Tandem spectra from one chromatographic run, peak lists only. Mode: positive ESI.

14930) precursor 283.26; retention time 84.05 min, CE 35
[270.83,5%];[265.26,100%];[247.24,34%];[225.22,14%];[211.14,6%];[205.09,8%];[197.13,5%];[186.91,4%];[181.13,11%];[163.16,4%];
[140.95,6%];[135.24,5%]

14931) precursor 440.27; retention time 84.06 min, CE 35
[423.20,10%];[422.28,82%];[404.80,56%];[396.46,17%];[383.37,23%];[368.26,13%];[342.33,28%];[328.10,100%];[325.31,60%];[261.46,28%];
[255.39,12%];[241.20,13%];[237.27,16%];[226.47,12%];[223.25,19%];[203.37,11%];[190.75,23%];[187.04,18%];[180.79,37%];[169.18,16%];
[163.02,14%]

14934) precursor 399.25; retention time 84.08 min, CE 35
[385.40,7%];[381.30,100%];[363.26,25%];[355.21,13%];[353.23,10%];[340.38,4%];[338.56,8%];[337.52,27%];[336.26,8%];[329.91,5%];
[327.23,14%];[325.37,6%];[324.56,21%];[311.27,22%];[297.24,65%];[293.36,25%];[291.37,10%];[285.21,16%];[284.09,9%];[283.19,44%];
[282.13,18%];[277.16,16%];[269.17,29%];[255.06,20%];[241.03,21%];[233.47,11%];[150.94,8%];[127.84,5%]

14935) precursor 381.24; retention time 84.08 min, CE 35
[363.25,100%];[231.33,5%];[211.17,5%]

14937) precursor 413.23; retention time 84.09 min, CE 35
[395.27,100%];[377.24,14%];[375.71,7%];[371.78,4%];[366.20,16%];[351.07,9%];[337.25,5%];[327.05,4%];[325.40,50%];[323.33,7%];
[321.34,9%];[319.52,7%];[301.08,6%];[293.30,6%];[283.22,6%];[276.68,7%];[269.06,6%];[261.90,11%];[255.17,16%];[249.44,8%];
[247.57,5%];[241.35,6%];[237.68,7%];[235.09,8%];[228.95,5%];[227.02,31%];[225.15,8%];[213.29,5%];[209.22,10%];[199.09,14%];
[192.85,11%];[177.00,22%];[170.17,8%];[157.04,6%]

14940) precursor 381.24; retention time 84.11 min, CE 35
[364.07,12%];[363.26,100%];[345.51,7%];[322.09,6%]

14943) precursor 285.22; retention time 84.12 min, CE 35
[267.16,100%];[249.03,5%];[248.14,4%];[225.23,11%];[185.06,4%];[183.02,7%];[171.00,16%];[169.01,6%];[129.09,7%]

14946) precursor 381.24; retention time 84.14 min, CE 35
[364.46,6%];[363.40,100%];[362.79,7%];[289.28,5%]

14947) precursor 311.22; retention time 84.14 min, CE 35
[296.34,6%];[295.18,100%];[267.32,4%];[239.42,8%];[182.84,8%];[101.02,4%]

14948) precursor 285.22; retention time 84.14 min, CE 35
[267.17,100%];[249.24,4%];[243.94,4%];[239.15,6%];[225.02,6%];[207.09,4%];[182.96,8%];[171.10,16%];[154.98,5%];[137.22,8%]

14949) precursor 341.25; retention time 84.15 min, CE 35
[325.26,6%];[324.21,100%];[311.16,5%];[293.06,10%];[248.23,10%];[217.16,6%];[136.14,5%];[116.96,4%]

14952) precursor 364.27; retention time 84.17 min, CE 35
[346.30,100%];[328.92,16%];[317.98,29%];[306.72,53%];[305.54,62%];[300.98,51%];[279.33,60%];[275.80,19%];[261.39,23%];[259.29,43%];
[247.36,23%];[223.33,22%];[209.07,25%];[179.13,49%];[139.18,16%];[127.26,28%];[118.99,13%]

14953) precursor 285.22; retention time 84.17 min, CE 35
[267.24,100%];[207.21,6%];[185.13,6%];[171.13,7%];[156.97,6%];[140.91,4%];[129.01,8%]

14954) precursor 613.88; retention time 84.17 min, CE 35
[613.52,15%];[608.10,78%];[596.15,25%];[595.39,100%];[581.19,44%];[572.01,70%];[570.07,14%];[569.41,19%];[567.21,17%];[559.20,15%];
[551.20,16%];[539.49,11%];[525.05,32%];[515.57,18%];[505.48,25%];[497.41,17%];[445.84,36%];[419.33,39%];[403.42,8%];[387.09,60%];
[373.24,29%];[368.65,12%];[336.99,16%];[321.19,15%];[262.68,85%];[261.32,16%];[255.36,52%];[238.11,11%]

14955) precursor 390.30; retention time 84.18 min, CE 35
[355.27,17%];[341.32,100%]

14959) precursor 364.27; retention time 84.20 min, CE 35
[346.76,30%];[345.74,100%];[323.15,16%];[306.33,38%];[302.20,38%];[300.16,38%];[295.35,18%];[277.07,44%];[260.80,42%];[250.61,12%];
[233.01,24%];[199.14,19%];[196.70,12%];[175.18,14%];[169.01,15%];[165.02,41%];[163.30,41%];[161.25,18%];[157.15,29%];[140.80,24%];
[137.10,20%];[125.06,25%];[115.45,93%];[109.00,26%]

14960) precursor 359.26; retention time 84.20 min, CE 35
[351.23,61%];[343.24,39%];[342.30,100%];[329.05,26%];[324.41,36%];[315.23,24%];[310.84,48%];[299.89,32%];[289.02,19%];[284.15,66%];
[267.13,25%];[257.09,18%];[251.29,25%];[246.70,13%];[239.00,10%];[237.26,22%];[227.05,23%];[207.04,18%];[195.25,22%];[193.02,17%];
[181.14,19%];[177.16,40%];[165.06,22%];[127.19,11%];[121.25,14%]

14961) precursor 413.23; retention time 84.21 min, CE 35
[404.45,19%];[396.08,25%];[395.35,58%];[381.97,9%];[377.09,100%];[375.55,36%];[367.28,19%];[353.11,27%];[341.36,18%];[339.92,16%];
[327.17,21%];[326.19,8%];[325.27,27%];[319.17,7%];[311.22,5%];[307.12,17%];[301.26,6%];[296.90,6%];[291.22,5%];[282.36,11%];
[276.37,12%];[274.98,8%];[271.10,5%];[265.39,24%];[254.81,9%];[251.30,25%];[227.06,10%];[204.90,10%];[193.49,11%]

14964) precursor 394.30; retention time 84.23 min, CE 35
[377.27,84%];[376.13,51%];[375.27,34%];[358.15,25%];[356.11,49%];[352.80,46%];[341.29,56%];[323.28,52%];[271.40,100%];[241.31,33%];
[156.54,18%]

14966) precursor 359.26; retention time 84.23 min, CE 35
[341.28,100%];[340.58,7%];[328.15,5%];[323.37,7%];[265.36,10%];[251.23,21%];[247.22,5%]

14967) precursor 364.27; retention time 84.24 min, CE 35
[347.01,18%];[346.10,100%];[328.97,21%];[320.12,10%];[319.23,4%];[266.37,6%];[249.29,13%];[237.05,11%];[234.09,20%];[212.97,10%];
[199.18,34%];[180.92,10%];[175.18,17%];[171.13,14%];[144.87,16%]

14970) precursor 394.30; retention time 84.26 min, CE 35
[377.17,100%];[359.28,41%];[341.45,95%];[323.17,19%];[291.47,15%];[271.03,24%];[264.80,34%];[245.36,6%];[183.19,23%]

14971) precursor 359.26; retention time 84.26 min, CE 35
[341.21,100%];[251.20,8%]

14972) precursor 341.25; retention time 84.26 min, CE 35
[325.25,100%];[307.32,10%]

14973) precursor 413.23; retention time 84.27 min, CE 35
[395.32,84%];[339.78,93%];[321.45,20%];[303.19,36%];[299.24,25%];[298.01,33%];[279.54,100%];[243.13,85%];[170.93,42%]

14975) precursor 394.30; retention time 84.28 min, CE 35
[394.54,11%];[376.22,37%];[362.98,35%];[359.39,7%];[358.66,46%];[349.34,21%];[345.61,6%];[341.40,100%];[322.07,24%];[309.23,12%];
[307.08,5%];[296.44,8%];[285.07,9%];[271.17,34%];[263.93,8%];[256.66,46%];[243.04,15%];[229.04,12%];[225.65,11%];[217.91,7%];
[199.13,6%];[141.20,17%]

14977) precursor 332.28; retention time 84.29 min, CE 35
[279.49,100%];[225.33,57%];[203.28,93%]

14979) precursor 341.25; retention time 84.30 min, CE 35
[325.32,100%];[307.25,5%]

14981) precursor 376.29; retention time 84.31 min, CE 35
[359.16,34%];[358.30,15%];[341.18,100%];[340.38,7%];[332.19,17%];[330.26,16%];[327.03,25%];[313.14,7%];[277.27,17%];[267.21,8%];
[263.29,9%];[258.41,6%];[249.49,19%];[242.94,5%];[210.64,12%];[155.18,8%]

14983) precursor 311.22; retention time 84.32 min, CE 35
[302.51,9%];[293.17,100%];[257.53,9%];[252.97,5%];[236.93,5%];[224.85,5%];[109.09,5%]

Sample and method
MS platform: LTQ-FT (Thermo Fisher Scientific)
This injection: a blank or control run
Data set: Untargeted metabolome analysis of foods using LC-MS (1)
